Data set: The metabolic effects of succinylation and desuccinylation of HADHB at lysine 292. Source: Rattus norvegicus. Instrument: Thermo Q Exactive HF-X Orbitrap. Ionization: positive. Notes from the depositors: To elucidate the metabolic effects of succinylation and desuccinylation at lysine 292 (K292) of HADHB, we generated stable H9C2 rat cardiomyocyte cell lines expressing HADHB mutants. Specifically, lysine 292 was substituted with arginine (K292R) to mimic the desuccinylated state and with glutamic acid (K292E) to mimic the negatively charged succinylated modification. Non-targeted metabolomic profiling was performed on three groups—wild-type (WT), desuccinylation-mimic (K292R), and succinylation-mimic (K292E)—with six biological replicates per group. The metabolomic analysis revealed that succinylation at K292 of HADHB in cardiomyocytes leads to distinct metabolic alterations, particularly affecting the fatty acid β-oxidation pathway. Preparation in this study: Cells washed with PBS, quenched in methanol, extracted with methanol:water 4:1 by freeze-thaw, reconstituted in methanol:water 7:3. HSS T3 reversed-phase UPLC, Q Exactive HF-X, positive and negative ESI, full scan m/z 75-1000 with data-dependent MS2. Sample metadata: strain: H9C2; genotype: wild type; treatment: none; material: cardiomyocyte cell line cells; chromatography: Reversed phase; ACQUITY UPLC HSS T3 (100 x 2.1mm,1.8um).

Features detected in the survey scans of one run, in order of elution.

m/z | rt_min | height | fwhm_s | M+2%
742.5764 | 6.64 | 3.9e6 | 14 | -
874.6907 | 6.64 | 3.8e6 | 4 | -
692.5153 | 6.64 | 3.1e6 | 13 | -
78.1733 | 6.64 | 3.0e6 | 40 | -
437.3457 | 6.64 | 2.9e6 | 8 | -
84.5107 | 6.64 | 2.5e6 | 29 | -
105.0827 | 6.64 | 2.4e6 | 5 | -
348.2887 | 6.64 | 2.0e6 | 6 | -
455.3796 | 6.64 | 2.0e6 | 4 | -
838.6197 | 6.64 | 2.0e6 | 4 | -
291.2534 | 6.64 | 1.9e6 | 10 | -
81.5048 | 6.64 | 1.9e6 | 25 | -
84.6220 | 6.64 | 1.8e6 | 22 | -
78.5028 | 6.64 | 1.8e6 | 18 | -
105.0870 | 6.64 | 1.8e6 | 4 | -
78.2850 | 6.64 | 1.8e6 | 30 | -
416.3146 | 6.64 | 1.8e6 | 4 | -
183.1342 | 6.64 | 1.7e6 | 9 | -
256.2993 | 6.64 | 1.5e6 | 13 | -
734.6460 | 6.64 | 1.5e6 | 6 | -
125.5749 | 6.64 | 1.5e6 | 6 | -
87.5101 | 6.64 | 1.5e6 | 8 | -
790.5519 | 6.64 | 1.4e6 | 9 | -
78.5051 | 6.64 | 1.3e6 | 10 | -
469.3462 | 6.64 | 1.2e6 | 6 | -
109.5856 | 6.64 | 1.2e6 | 4 | -
836.6160 | 6.65 | 6.5e6 | 26 | -
729.5897 | 6.65 | 6.2e6 | 28 | -
460.3611 | 6.65 | 4.8e6 | 4 | -
181.1223 | 6.65 | 3.3e6 | 5 | -
781.5617 | 6.65 | 3.2e6 | 20 | -
84.2837 | 6.65 | 2.9e6 | 31 | -
436.2823 | 6.65 | 2.3e6 | 7 | -
467.3312 | 6.65 | 2.2e6 | 40 | -
84.2867 | 6.65 | 1.9e6 | 37 | -
286.2743 | 6.65 | 1.9e6 | 4 | -
97.4093 | 6.65 | 1.7e6 | 4 | -
81.6171 | 6.65 | 1.6e6 | 12 | -
105.3343 | 6.65 | 1.1e6 | 4 | -
297.0823 | 6.67 | 9.4e6 | 5 | -
270.3145 | 6.67 | 8.7e6 | 24 | -
834.5941 | 6.67 | 7.5e6 | 23 | -
387.2903 | 6.67 | 5.9e6 | 6 | -
326.2922 | 6.67 | 4.1e6 | 5 | -
754.5354 | 6.67 | 3.6e6 | 10 | -
832.5781 | 6.67 | 3.5e6 | 14 | -
224.0638 | 6.67 | 2.3e6 | 3 | -
761.6723 | 6.67 | 1.7e6 | 10 | -
84.3954 | 6.67 | 1.5e6 | 11 | -
87.4012 | 6.67 | 1.4e6 | 4 | -
775.6074 | 6.68 | 5.9e6 | 21 | -
113.0599 | 6.68 | 4.4e6 | 4 | -
795.6112 | 6.68 | 4.2e6 | 19 | -
147.1168 | 6.68 | 2.4e6 | 7 | -
141.0908 | 6.68 | 2.2e6 | 4 | -
87.3983 | 6.68 | 2.0e6 | 26 | -
312.3262 | 6.68 | 1.9e6 | 9 | -
264.0903 | 6.68 | 1.9e6 | 4 | -
375.3662 | 6.68 | 1.6e6 | 7 | -
125.0000 | 6.68 | 1.3e6 | 6 | -
84.3981 | 6.68 | 1.2e6 | 9 | -
466.3295 | 6.69 | 9.2e6 | 45 | -
253.1616 | 6.69 | 7.2e6 | 7 | -
199.1476 | 6.69 | 4.6e6 | 4 | -
241.2270 | 6.69 | 3.7e6 | 4 | -
133.1013 | 6.69 | 3.6e6 | 6 | -
189.1642 | 6.69 | 3.4e6 | 4 | -
811.6655 | 6.69 | 3.0e6 | 4 | -
242.2114 | 6.69 | 2.8e6 | 4 | -
723.5197 | 6.69 | 2.8e6 | 4 | -
294.2059 | 6.69 | 2.7e6 | 3 | -
175.1483 | 6.69 | 2.5e6 | 5 | -
346.3325 | 6.69 | 2.2e6 | 4 | -
81.5072 | 6.69 | 1.3e6 | 9 | -
466.2918 | 6.70 | 4.8e6 | 5 | -
313.2742 | 6.70 | 4.6e6 | 5 | -
745.5937 | 6.70 | 3.6e6 | 11 | -
339.3377 | 6.70 | 2.9e6 | 8 | -
228.2685 | 6.70 | 2.9e6 | 7 | -
764.5463 | 6.70 | 2.6e6 | 5 | -
288.1805 | 6.70 | 2.5e6 | 4 | -
175.1121 | 6.70 | 2.4e6 | 4 | -
149.0963 | 6.70 | 2.2e6 | 3 | -
737.5832 | 6.70 | 1.4e6 | 7 | -
280.2637 | 6.72 | 3.3e6 | 7 | -
338.3412 | 6.72 | 1.5e6 | 5 | -
542.3895 | 6.73 | 6.5e6 | 4 | -
675.5418 | 6.73 | 5.5e6 | 37 | -
424.2822 | 6.73 | 4.2e6 | 5 | -
394.3153 | 6.73 | 3.8e6 | 7 | -
437.3116 | 6.73 | 3.4e6 | 7 | -
613.5090 | 6.73 | 2.4e6 | 8 | -
844.6746 | 6.73 | 2.3e6 | 6 | -
482.3666 | 6.73 | 2.1e6 | 5 | -
459.2923 | 6.74 | 8.0e6 | 3 | -
415.2669 | 6.74 | 4.5e6 | 4 | -
356.3525 | 6.74 | 3.3e6 | 12 | -
586.4150 | 6.74 | 2.2e6 | 3 | -
338.1968 | 6.75 | 1.0e7 | 6 | -
286.3110 | 6.75 | 3.6e6 | 10 | -
365.2893 | 6.75 | 3.3e6 | 4 | -
127.1231 | 6.75 | 2.0e6 | 11 | -
431.2966 | 6.76 | 7.9e6 | 5 | -
255.2323 | 6.76 | 7.8e6 | 5 | -
475.3236 | 6.76 | 7.7e6 | 4 | -
409.3176 | 6.76 | 5.6e6 | 4 | -
519.3517 | 6.76 | 5.6e6 | 4 | -
453.3423 | 6.76 | 4.7e6 | 4 | -
237.2214 | 6.76 | 2.8e6 | 6 | -
101.0885 | 6.78 | 7.8e6 | 10 | -
101.0927 | 6.78 | 6.5e6 | 8 | -
928.8773 | 6.78 | 5.7e6 | 5 | -
425.3426 | 6.78 | 5.1e6 | 7 | -
548.5088 | 6.78 | 3.6e6 | 4 | -
81.3960 | 6.78 | 2.3e6 | 34 | -
927.8752 | 6.79 | 3.4e6 | 3 | -
738.5411 | 6.79 | 2.7e6 | 43 | -
271.3186 | 6.79 | 1.8e6 | 8 | -
294.1695 | 6.80 | 4.6e6 | 4 | -
522.5043 | 6.80 | 4.4e6 | 4 | -
163.0752 | 6.80 | 3.1e6 | 4 | -
898.6971 | 6.81 | 1.1e7 | 4 | -
124.0817 | 6.81 | 3.9e6 | 4 | -
407.3852 | 6.81 | 3.1e6 | 14 | -
676.5398 | 6.81 | 2.3e6 | 8 | -
84.6193 | 6.81 | 1.7e6 | 8 | -
219.1744 | 6.83 | 9.4e6 | 6 | -
518.3235 | 6.83 | 8.9e6 | 4 | -
149.0962 | 6.83 | 8.3e6 | 4 | -
403.2783 | 6.83 | 7.4e6 | 4 | -
774.5377 | 6.83 | 4.1e6 | 4 | -
742.5759 | 6.83 | 2.7e6 | 8 | -
612.5067 | 6.84 | 8.8e6 | 19 | -
339.2897 | 6.84 | 6.9e6 | 6 | -
766.5755 | 6.84 | 6.7e6 | 14 | -
267.1719 | 6.84 | 6.3e6 | 4 | -
768.5905 | 6.84 | 6.1e6 | 5 | -
146.1173 | 6.84 | 4.2e6 | 37 | -
98.9845 | 6.84 | 4.0e6 | 7 | -
832.5781 | 6.84 | 2.9e6 | 8 | -
802.6191 | 6.84 | 2.4e6 | 4 | -
123.0805 | 6.84 | 1.4e6 | 7 | -
219.1381 | 6.85 | 5.3e6 | 4 | -
302.2148 | 6.85 | 5.1e6 | 9 | -
745.5499 | 6.85 | 2.6e6 | 5 | -
297.2414 | 6.85 | 2.4e6 | 6 | -
279.2317 | 6.85 | 2.3e6 | 5 | -
225.2217 | 6.85 | 2.1e6 | 4 | -
87.3983 | 6.85 | 1.8e6 | 8 | -
84.5107 | 6.85 | 1.8e6 | 7 | -
796.5875 | 6.86 | 3.0e6 | 7 | -
252.0516 | 6.86 | 2.7e6 | 3 | -
811.6656 | 6.86 | 1.7e6 | 7 | -
559.4327 | 6.86 | 1.7e6 | 5 | -
433.1778 | 6.88 | 5.7e6 | 3 | -
530.3225 | 6.88 | 5.6e6 | 7 | -
113.0600 | 6.88 | 5.3e6 | 4 | -
775.6061 | 6.88 | 4.5e6 | 10 | -
329.1959 | 6.88 | 4.3e6 | 4 | -
807.5723 | 6.88 | 4.3e6 | 9 | -
141.0912 | 6.88 | 3.3e6 | 4 | -
781.5480 | 6.88 | 3.2e6 | 9 | -
613.5087 | 6.88 | 3.2e6 | 9 | -
300.2888 | 6.88 | 3.0e6 | 5 | -
351.1776 | 6.88 | 2.2e6 | 3 | -
87.0446 | 6.88 | 1.6e6 | 5 | -
774.5262 | 6.88 | 1.5e6 | 3 | -
78.1757 | 6.88 | 1.3e6 | 7 | -
794.6102 | 6.89 | 7.0e6 | 8 | -
204.1377 | 6.89 | 5.0e6 | 3 | -
754.5255 | 6.89 | 3.9e6 | 4 | -
201.1637 | 6.89 | 3.4e6 | 4 | -
837.6169 | 6.89 | 2.9e6 | 8 | -
705.5296 | 6.89 | 2.7e6 | 6 | -
781.5619 | 6.89 | 2.7e6 | 7 | -
277.2165 | 6.89 | 2.1e6 | 4 | -
101.0711 | 6.89 | 1.9e6 | 4 | -
120.1020 | 6.89 | 1.9e6 | 5 | -
282.2794 | 6.89 | 1.7e6 | 5 | -
814.6277 | 6.89 | 1.7e6 | 7 | -
761.6723 | 6.89 | 1.4e6 | 6 | -
78.5030 | 6.89 | 1.3e6 | 8 | -
84.3954 | 6.89 | 1.1e6 | 6 | -
768.5791 | 6.90 | 7.5e6 | 6 | -
731.5349 | 6.90 | 4.0e6 | 11 | -
295.2265 | 6.90 | 3.9e6 | 5 | -
105.1108 | 6.90 | 3.3e6 | 14 | -
777.5664 | 6.90 | 2.7e6 | 8 | -
102.0916 | 6.90 | 2.5e6 | 7 | -
342.3368 | 6.90 | 2.0e6 | 9 | -
403.2621 | 6.90 | 2.0e6 | 4 | -
161.0959 | 6.91 | 3.6e6 | 4 | -
770.5729 | 6.91 | 3.4e6 | 7 | -
277.1794 | 6.91 | 2.7e6 | 4 | -
258.2423 | 6.91 | 2.5e6 | 4 | -
845.6769 | 6.91 | 2.4e6 | 8 | -
130.5855 | 6.91 | 2.3e6 | 4 | -
332.3317 | 6.91 | 1.9e6 | 7 | -
203.1798 | 6.91 | 1.8e6 | 5 | -
545.3370 | 6.91 | 1.6e6 | 6 | -
735.5018 | 6.91 | 1.4e6 | 6 | -
79.3956 | 6.91 | 7.8e5 | 4 | -
498.3624 | 6.93 | 9.1e6 | 4 | -
410.3109 | 6.93 | 7.6e6 | 5 | -
792.5745 | 6.93 | 6.7e6 | 3 | -
542.3894 | 6.93 | 4.8e6 | 5 | -
459.2918 | 6.93 | 3.3e6 | 5 | -
242.2842 | 6.93 | 3.0e6 | 8 | -
415.2671 | 6.93 | 2.2e6 | 4 | -
190.0498 | 6.93 | 1.8e6 | 8 | -
130.5912 | 6.93 | 1.6e6 | 5 | -
480.3451 | 6.94 | 8.7e6 | 5 | -
701.5541 | 6.94 | 5.1e6 | 14 | -
478.3234 | 6.94 | 3.3e6 | 12 | -
637.3899 | 6.95 | 7.0e6 | 2 | -
482.3582 | 6.95 | 5.9e6 | 6 | -
247.2267 | 6.97 | 9.6e6 | 3 | -
327.2020 | 6.97 | 6.1e6 | 7 | -
132.0994 | 6.97 | 6.0e6 | 7 | -
132.1048 | 6.97 | 5.9e6 | 5 | -
239.1491 | 6.99 | 1.0e7 | 6 | -
357.2605 | 6.99 | 6.3e6 | 11 | -
121.3484 | 6.99 | 4.1e6 | 6 | -
121.3439 | 6.99 | 3.8e6 | 7 | -
133.0859 | 6.99 | 3.4e6 | 5 | -
99.0805 | 7.00 | 6.9e6 | 7 | -
99.0844 | 7.00 | 5.9e6 | 6 | -
380.3367 | 7.00 | 3.4e6 | 6 | -
111.3297 | 7.00 | 2.1e6 | 8 | -
110.3420 | 7.01 | 4.1e6 | 5 | -
105.8305 | 7.01 | 3.2e6 | 5 | -
110.3377 | 7.03 | 4.3e6 | 7 | -
114.0663 | 7.03 | 3.4e6 | 3 | -
725.5295 | 7.03 | 3.2e6 | 9 | -
424.3619 | 7.04 | 1.0e7 | 11 | -
464.3152 | 7.04 | 9.2e6 | 4 | -
242.2843 | 7.04 | 3.8e6 | 7 | -
812.6093 | 7.05 | 6.6e6 | 8 | -
510.3540 | 7.05 | 5.2e6 | 10 | -
372.2932 | 7.05 | 4.5e6 | 13 | -
717.5814 | 7.05 | 3.8e6 | 8 | -
84.5077 | 7.05 | 1.9e6 | 8 | -
81.3932 | 7.05 | 1.8e6 | 8 | -
756.5511 | 7.06 | 5.4e6 | 8 | -
794.6020 | 7.06 | 5.3e6 | 4 | -
780.5513 | 7.06 | 4.2e6 | 12 | -
748.5859 | 7.06 | 3.5e6 | 7 | -
836.6159 | 7.06 | 3.2e6 | 11 | -
184.0730 | 7.06 | 3.2e6 | 10 | -
690.5437 | 7.06 | 3.1e6 | 8 | -
702.5490 | 7.06 | 3.1e6 | 11 | -
736.5736 | 7.06 | 3.0e6 | 8 | -
402.3540 | 7.06 | 2.5e6 | 3 | -
750.5354 | 7.08 | 7.8e6 | 8 | -
720.5411 | 7.08 | 5.3e6 | 5 | -
766.5738 | 7.08 | 5.3e6 | 6 | -
426.3598 | 7.08 | 5.0e6 | 7 | -
768.5904 | 7.08 | 4.3e6 | 9 | -
744.5893 | 7.08 | 4.2e6 | 10 | -
676.4996 | 7.08 | 4.1e6 | 5 | -
102.0916 | 7.08 | 3.9e6 | 7 | -
526.5277 | 7.08 | 2.0e6 | 5 | -
84.5106 | 7.08 | 1.5e6 | 5 | -
146.1172 | 7.09 | 7.0e6 | 26 | -
280.2488 | 7.09 | 6.0e6 | 5 | -
753.5576 | 7.09 | 3.1e6 | 9 | -
775.6033 | 7.09 | 2.8e6 | 7 | -
790.6235 | 7.09 | 2.6e6 | 8 | -
835.6037 | 7.09 | 2.3e6 | 7 | -
362.3043 | 7.09 | 1.7e6 | 5 | -
86.0970 | 7.10 | 5.9e6 | 18 | -
284.2945 | 7.10 | 3.5e6 | 6 | -
832.5781 | 7.10 | 2.5e6 | 10 | -
414.3580 | 7.10 | 2.2e6 | 5 | -
778.5683 | 7.10 | 1.8e6 | 5 | -
551.3398 | 7.10 | 1.6e6 | 5 | -
407.3868 | 7.10 | 1.6e6 | 8 | -
352.3278 | 7.10 | 1.5e6 | 5 | -
122.0965 | 7.10 | 1.3e6 | 8 | -
84.2840 | 7.10 | 1.2e6 | 8 | -
844.6755 | 7.11 | 7.4e6 | 11 | -
802.6198 | 7.11 | 4.2e6 | 9 | -
846.6546 | 7.11 | 2.9e6 | 5 | -
776.5549 | 7.11 | 2.6e6 | 9 | -
813.6178 | 7.11 | 2.1e6 | 7 | -
894.6314 | 7.11 | 2.1e6 | 4 | -
796.5875 | 7.11 | 1.7e6 | 6 | -
508.3795 | 7.11 | 1.5e6 | 5 | -
850.6088 | 7.13 | 5.8e6 | 5 | -
781.5502 | 7.13 | 2.1e6 | 8 | -
326.3775 | 7.13 | 1.7e6 | 8 | -
390.3365 | 7.13 | 1.4e6 | 8 | -
746.5554 | 7.14 | 8.5e6 | 6 | -
455.3752 | 7.14 | 4.1e6 | 7 | -
767.5202 | 7.14 | 4.0e6 | 4 | -
342.3370 | 7.14 | 3.8e6 | 20 | -
558.4397 | 7.14 | 8.5e5 | 7 | -
739.4579 | 7.15 | 4.2e6 | 4 | -
695.4304 | 7.16 | 6.8e6 | 4 | -
854.5781 | 7.16 | 2.4e6 | 3 | -
79.8351 | 7.16 | 1.6e6 | 3 | -
157.6230 | 7.16 | 1.1e6 | 3 | -
168.6219 | 7.16 | 1.1e6 | 3 | -
75.0550 | 7.16 | 1.0e6 | 3 | -
766.5246 | 7.18 | 4.7e6 | 4 | -
351.3223 | 7.18 | 3.8e6 | 8 | -
614.4830 | 7.18 | 2.9e6 | 3 | -
146.6088 | 7.18 | 1.9e6 | 3 | -
658.5091 | 7.18 | 1.8e6 | 4 | -
157.6152 | 7.18 | 1.8e6 | 4 | -
482.3237 | 7.18 | 1.1e6 | 5 | -
168.6298 | 7.18 | 1.1e6 | 3 | -
503.3532 | 7.19 | 9.1e6 | 4 | -
563.3519 | 7.19 | 7.1e6 | 4 | -
678.4787 | 7.19 | 6.8e6 | 4 | -
722.5064 | 7.19 | 6.2e6 | 5 | -
410.3467 | 7.19 | 5.3e6 | 8 | -
322.2957 | 7.19 | 3.3e6 | 3 | -
366.3200 | 7.19 | 2.6e6 | 4 | -
570.4594 | 7.19 | 2.2e6 | 4 | -
305.2681 | 7.19 | 2.1e6 | 3 | -
519.3264 | 7.19 | 2.0e6 | 4 | -
634.4532 | 7.20 | 6.9e6 | 5 | -
590.4255 | 7.20 | 5.7e6 | 4 | -
459.3280 | 7.20 | 3.4e6 | 5 | -
948.7165 | 7.20 | 2.5e6 | 8 | -
336.3113 | 7.20 | 2.3e6 | 10 | -
524.3701 | 7.20 | 2.0e6 | 7 | -
327.2497 | 7.20 | 1.9e6 | 3 | -
415.3031 | 7.20 | 1.9e6 | 5 | -
316.2302 | 7.20 | 1.6e6 | 13 | -
683.4304 | 7.20 | 1.1e6 | 4 | -
725.5397 | 7.20 | 1.1e6 | 12 | -
370.3684 | 7.20 | 8.3e5 | 15 | -
546.3986 | 7.21 | 4.3e6 | 3 | -
502.3723 | 7.21 | 2.2e6 | 3 | -
551.3472 | 7.21 | 1.6e6 | 8 | -
618.4654 | 7.21 | 7.9e5 | 4 | -
485.2900 | 7.23 | 4.6e6 | 3 | -
502.3176 | 7.23 | 4.1e6 | 3 | -
637.3897 | 7.23 | 1.3e6 | 6 | -
588.3873 | 7.23 | 1.2e6 | 4 | -
530.3485 | 7.23 | 1.1e6 | 3 | -
535.3726 | 7.24 | 1.3e6 | 5 | -
595.3734 | 7.24 | 9.2e5 | 5 | -
905.6932 | 7.25 | 2.2e6 | 8 | -
720.5441 | 7.25 | 1.7e6 | 8 | -
124.0869 | 7.26 | 7.1e6 | 3 | -
417.3777 | 7.26 | 1.2e6 | 8 | -
862.6680 | 7.26 | 1.1e6 | 8 | -
284.2956 | 7.28 | 1.8e6 | 5 | -
718.5833 | 7.28 | 1.3e6 | 8 | -
482.3693 | 7.29 | 9.4e5 | 5 | -
860.6720 | 7.30 | 6.0e6 | 8 | -
908.6553 | 7.30 | 3.0e6 | 5 | 21
952.6836 | 7.30 | 1.3e6 | 4 | -
438.3435 | 7.30 | 1.3e6 | 4 | -
864.6290 | 7.31 | 6.2e6 | 4 | 27
869.5776 | 7.31 | 9.9e5 | 4 | -
763.6053 | 7.31 | 8.6e5 | 11 | -
816.6425 | 7.33 | 7.0e6 | 8 | 18
825.5561 | 7.33 | 2.2e6 | 4 | -
358.3684 | 7.33 | 1.8e6 | 22 | -
482.3243 | 7.33 | 1.2e6 | 7 | -
781.5247 | 7.34 | 4.8e6 | 4 | -
797.5060 | 7.34 | 3.5e6 | 5 | 16
754.4746 | 7.34 | 1.9e6 | 5 | -
81.3925 | 7.34 | 1.4e6 | 5 | -
702.5415 | 7.34 | 8.2e5 | 5 | -
737.4980 | 7.35 | 8.6e6 | 5 | 8
753.4804 | 7.35 | 5.0e6 | 5 | -
716.5533 | 7.35 | 1.6e6 | 5 | -
76.5034 | 7.35 | 1.0e6 | 4 | -
709.4488 | 7.37 | 7.4e6 | 5 | 16
76.5006 | 7.37 | 2.0e6 | 4 | -
366.3193 | 7.37 | 1.4e6 | 2 | -
161.1190 | 7.37 | 9.0e5 | 4 | -
665.4206 | 7.38 | 9.8e6 | 5 | 14
628.5038 | 7.38 | 2.0e6 | 4 | -
672.5235 | 7.38 | 1.8e6 | 3 | -
658.5095 | 7.38 | 8.4e5 | 5 | -
621.3985 | 7.39 | 9.2e6 | 5 | 16
428.3741 | 7.39 | 1.4e6 | 12 | -
583.4401 | 7.39 | 1.2e6 | 5 | -
603.4792 | 7.39 | 1.2e6 | 6 | -
539.4181 | 7.40 | 2.6e6 | 5 | -
570.4599 | 7.40 | 1.2e6 | 5 | -
451.3636 | 7.42 | 8.4e6 | 4 | 4
495.3875 | 7.42 | 5.5e6 | 4 | -
540.4512 | 7.42 | 4.8e6 | 4 | -
407.3380 | 7.42 | 3.9e6 | 5 | -
584.4758 | 7.42 | 2.2e6 | 7 | -
526.4310 | 7.42 | 1.7e6 | 5 | -
128.1006 | 7.42 | 1.0e6 | 4 | -
489.3171 | 7.43 | 9.6e6 | 5 | 9
429.3177 | 7.43 | 9.0e6 | 5 | 3
496.4213 | 7.43 | 5.2e6 | 5 | -
482.4025 | 7.43 | 2.0e6 | 4 | -
452.3963 | 7.43 | 1.7e6 | 5 | -
445.2909 | 7.43 | 1.5e6 | 4 | -
